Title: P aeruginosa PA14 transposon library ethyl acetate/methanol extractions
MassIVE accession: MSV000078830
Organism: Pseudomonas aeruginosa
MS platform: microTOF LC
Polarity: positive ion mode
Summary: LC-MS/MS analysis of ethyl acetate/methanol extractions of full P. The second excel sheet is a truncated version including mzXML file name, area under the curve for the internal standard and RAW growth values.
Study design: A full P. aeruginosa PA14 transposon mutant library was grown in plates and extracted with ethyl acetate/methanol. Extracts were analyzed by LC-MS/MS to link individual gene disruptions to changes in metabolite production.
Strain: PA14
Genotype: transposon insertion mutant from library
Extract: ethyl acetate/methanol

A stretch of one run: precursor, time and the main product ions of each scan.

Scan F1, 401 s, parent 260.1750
130.073   27 / 146.050   26 / 147.072   16 / 175.069   100 / 176.073   64 / 183.069   20
186.091   21 / 187.057   27 / 188.077   35 / 189.085   22 / 244.123   26 / 258.233   28

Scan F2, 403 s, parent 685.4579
164.105   54 / 320.200   38 / 342.237   35 / 354.298   100 / 355.306   32 / 372.166   40
387.669   67 / 427.312   37 / 476.270   65 / 495.276   33 / 496.262   35 / 551.280   60
588.517   38 / 609.399   38

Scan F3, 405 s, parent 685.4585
188.105   67 / 258.167   59 / 268.097   55 / 286.186   49 / 314.229   57 / 317.230   47
413.344   65 / 419.209   37 / 469.355   55 / 495.305   67 / 496.270   100 / 524.243   37
539.427   55 / 552.338   39 / 585.538   45 / 608.398   57 / 674.994   76

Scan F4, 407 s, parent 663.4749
147.121   5 / 161.131   7 / 251.044   10 / 286.186   5 / 309.121   6 / 327.084   7
361.788   5 / 381.657   5 / 383.137   61 / 384.141   9 / 421.239   4 / 439.202   46
440.204   20 / 495.267   100 / 496.269   25 / 497.267   8 / 513.225   5 / 551.331   67
552.327   39 / 553.336   6 / 554.692   7 / 596.291   4 / 607.389   23 / 608.392   13

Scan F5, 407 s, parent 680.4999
107.085   7 / 251.063   11 / 274.163   16 / 286.186   38 / 313.360   9 / 328.084   11
383.138   42 / 384.164   8 / 439.205   53 / 440.199   22 / 477.231   9 / 494.186   9
495.270   96 / 496.290   19 / 496.805   5 / 497.279   9 / 551.328   100 / 552.326   22
607.395   65 / 608.385   41 / 609.397   6 / 643.009   9 / 663.455   26 / 664.455   8
677.465   16 / 678.415   10

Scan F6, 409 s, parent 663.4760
147.120   5 / 251.053   8 / 277.168   4 / 286.169   4 / 307.107   14 / 327.076   15
328.079   4 / 340.306   5 / 376.099   7 / 383.139   61 / 384.142   13 / 439.205   81
440.205   14 / 492.218   4 / 495.266   100 / 496.266   39 / 497.279   4 / 551.326   94
552.332   39 / 553.335   14 / 553.626   5 / 607.389   38 / 608.398   15 / 609.405   5
630.575   6

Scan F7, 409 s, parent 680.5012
148.119   8 / 274.036   9 / 292.332   8 / 307.101   12 / 340.318   7 / 346.151   14
383.148   25 / 384.166   18 / 439.198   100 / 440.210   31 / 441.219   10 / 495.267   90
496.266   37 / 497.279   7 / 548.912   8 / 551.327   71 / 552.328   32 / 553.342   19
568.178   12 / 596.306   11 / 598.300   8 / 607.392   68 / 608.400   22 / 609.384   12
663.454   15 / 664.464   6

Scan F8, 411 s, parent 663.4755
147.121   7 / 307.109   6 / 308.110   5 / 327.080   29 / 328.102   5 / 333.987   5
383.135   39 / 384.143   7 / 384.865   5 / 439.204   58 / 440.206   18 / 495.263   100
496.275   32 / 497.294   5 / 551.329   84 / 552.332   25 / 553.324   5 / 575.724   4
607.386   36 / 608.394   4

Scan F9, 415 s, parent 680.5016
111.126   6 / 166.088   5 / 251.042   5 / 275.823   7 / 288.228   5 / 307.129   5
356.245   4 / 364.181   7 / 383.145   17 / 384.143   9 / 439.208   53 / 440.205   27
441.206   9 / 495.267   100 / 496.276   13 / 497.281   7 / 551.331   72 / 552.328   32
553.336   11 / 563.222   5 / 607.389   93 / 608.394   36 / 609.387   5 / 619.977   5
643.478   5 / 651.994   4 / 663.460   44 / 664.471   10

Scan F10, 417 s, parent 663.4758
307.115   4 / 327.082   11 / 383.142   25 / 384.143   6 / 439.205   51 / 440.207   13
495.267   100 / 496.270   36 / 497.269   5 / 551.329   65 / 552.334   21 / 553.333   4
607.390   26 / 608.393   8

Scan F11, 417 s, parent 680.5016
327.082   7 / 328.072   5 / 383.136   18 / 384.132   6 / 393.199   6 / 413.267   6
439.204   63 / 440.207   28 / 441.206   9 / 494.346   7 / 495.266   100 / 495.831   5
496.275   27 / 497.248   6 / 551.327   98 / 551.524   6 / 552.326   54 / 553.323   9
607.389   58 / 608.390   39 / 609.390   5 / 631.456   5 / 643.272   6 / 663.456   30
664.458   12 / 672.430   6 / 673.373   9 / 676.436   5

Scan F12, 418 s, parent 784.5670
122.098   100 / 124.091   16 / 195.012   6 / 330.409   7 / 439.200   7 / 440.203   6
451.223   6 / 495.260   12 / 496.256   6 / 505.292   5 / 524.316   8 / 551.335   6
607.389   10 / 663.452   12 / 664.455   6 / 781.515   7

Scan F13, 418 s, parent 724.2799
495.270   5 / 683.234   16 / 684.231   5 / 685.229   6 / 685.439   100 / 686.439   35

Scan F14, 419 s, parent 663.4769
307.113   4 / 327.078   14 / 383.141   39 / 384.147   6 / 439.207   49 / 440.206   18
495.267   100 / 496.271   30 / 497.268   7 / 551.329   71 / 552.334   31 / 553.333   4
607.396   29 / 608.397   9

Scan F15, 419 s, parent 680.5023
83.052   6 / 123.047   5 / 241.075   6 / 327.080   7 / 327.207   7 / 363.165   4
383.147   22 / 384.127   8 / 438.092   5 / 439.202   65 / 440.203   22 / 441.220   5
454.221   5 / 477.120   5 / 495.263   100 / 496.265   29 / 509.181   6 / 551.324   71
552.328   45 / 553.360   11 / 560.577   5 / 607.390   91 / 608.414   27 / 609.414   8
643.278   10 / 657.883   5 / 663.456   17 / 664.462   12 / 677.462   5

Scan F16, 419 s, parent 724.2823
495.262   6 / 551.331   4 / 608.389   4 / 683.234   12 / 684.236   4 / 685.228   6
685.437   100 / 686.441   30

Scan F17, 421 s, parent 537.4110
309.121   61 / 369.239   55 / 475.451   64 / 495.292   100 / 496.299   87

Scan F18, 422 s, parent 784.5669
122.098   100 / 123.093   18 / 124.090   10 / 215.188   5 / 413.267   8 / 561.347   4
608.453   5 / 663.532   4 / 724.490   5

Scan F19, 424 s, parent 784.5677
122.097   100 / 123.096   14 / 124.102   5 / 125.098   7 / 441.219   4 / 495.242   5
551.320   12 / 552.333   5 / 707.433   4

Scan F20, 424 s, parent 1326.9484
551.327   13 / 552.333   5 / 607.391   33 / 608.395   9 / 663.456   100 / 664.457   41
665.457   7

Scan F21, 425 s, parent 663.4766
327.082   10 / 383.142   29 / 384.148   8 / 439.204   56 / 440.210   12 / 495.266   100
496.271   40 / 497.281   4 / 551.327   81 / 552.334   23 / 553.332   4 / 607.397   25
608.395   15

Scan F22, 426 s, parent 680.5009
272.203   7 / 307.106   8 / 322.313   9 / 327.068   6 / 328.083   6 / 383.146   30
384.139   9 / 439.211   45 / 440.211   33 / 483.881   7 / 495.264   90 / 495.822   4
496.268   35 / 497.272   24 / 551.323   100 / 551.558   6 / 552.315   39 / 553.320   8
582.687   6 / 607.394   81 / 608.395   28 / 609.384   7 / 663.451   40 / 664.448   19

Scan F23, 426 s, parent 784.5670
122.099   100 / 123.100   20 / 124.088   16 / 495.262   13 / 496.271   4 / 551.329   4

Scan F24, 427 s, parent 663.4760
327.078   13 / 383.142   35 / 384.144   5 / 439.201   73 / 440.207   16 / 495.267   100
496.269   35 / 497.276   5 / 551.326   67 / 552.334   16 / 553.336   8 / 607.391   27
608.394   12

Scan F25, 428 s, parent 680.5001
287.189   5 / 327.068   5 / 345.168   4 / 363.176   5 / 383.137   25 / 384.165   6
439.207   43 / 440.211   8 / 495.264   100 / 496.263   37 / 513.527   6 / 536.942   9
551.329   56 / 552.172   4 / 552.329   32 / 553.333   7 / 574.271   5 / 587.529   4
607.392   60 / 608.407   23 / 609.386   10 / 663.457   25 / 677.497   5 / 678.483   6

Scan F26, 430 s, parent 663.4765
327.082   8 / 383.145   31 / 384.148   6 / 439.205   56 / 440.209   10 / 495.267   100
496.270   34 / 497.280   4 / 551.328   62 / 552.333   18 / 607.393   34 / 608.390   9

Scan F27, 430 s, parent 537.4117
199.191   70 / 504.340   73 / 535.364   100

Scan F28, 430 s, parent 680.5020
133.107   7 / 147.128   8 / 307.118   10 / 328.076   8 / 383.135   15 / 384.127   6
420.228   6 / 439.201   53 / 440.212   14 / 452.768   4 / 495.262   100 / 496.265   30
497.269   10 / 550.945   5 / 551.328   63 / 552.336   35 / 553.336   13 / 577.637   6
607.392   78 / 608.393   25 / 609.397   5 / 663.457   36 / 664.444   11

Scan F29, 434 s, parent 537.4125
232.171   100 / 313.290   92 / 365.103   96 / 535.393   54

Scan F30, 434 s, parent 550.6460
298.357   100 / 299.353   71 / 309.118   61 / 357.253   56 / 547.178   78 / 548.460   51
548.657   39

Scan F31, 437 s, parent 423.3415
164.080   25 / 185.126   15 / 219.075   16 / 232.054   17 / 240.124   16 / 356.170   16
366.298   18 / 383.275   32 / 407.119   14 / 407.298   100 / 408.291   25 / 409.327   11

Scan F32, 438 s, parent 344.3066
137.137   17 / 161.041   15 / 230.160   17 / 231.152   19 / 258.180   17 / 288.258   22
314.250   30 / 328.266   100 / 329.269   45 / 330.279   69 / 342.242   24

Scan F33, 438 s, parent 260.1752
146.070   15 / 147.064   18 / 175.062   72 / 176.063   54 / 186.054   34 / 188.068   100
192.058   17 / 258.149   16

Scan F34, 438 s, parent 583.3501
149.137   77 / 199.091   47 / 215.075   65 / 235.045   79 / 258.139   47 / 283.259   49
302.177   65 / 363.169   44 / 372.164   95 / 450.246   49 / 509.345   49 / 539.324   100
540.320   35

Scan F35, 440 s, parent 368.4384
221.857   12 / 284.290   100 / 285.301   22

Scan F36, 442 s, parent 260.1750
133.048   14 / 147.066   25 / 175.066   100 / 176.065   22 / 186.053   13 / 188.075   22
200.054   12 / 258.150   11

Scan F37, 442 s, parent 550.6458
244.131   27 / 259.072   24 / 298.346   100 / 299.345   37 / 380.175   22 / 431.366   23
547.517   31

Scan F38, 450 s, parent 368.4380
211.139   92 / 259.935   100 / 355.293   100

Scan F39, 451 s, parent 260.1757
104.052   34 / 146.059   38 / 159.073   28 / 175.065   39 / 176.065   35 / 186.055   38
188.069   100 / 189.088   18 / 215.131   39 / 258.154   26

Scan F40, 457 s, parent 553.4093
263.195   14 / 298.349   6 / 313.184   100 / 314.186   8 / 550.631   57 / 551.636   8
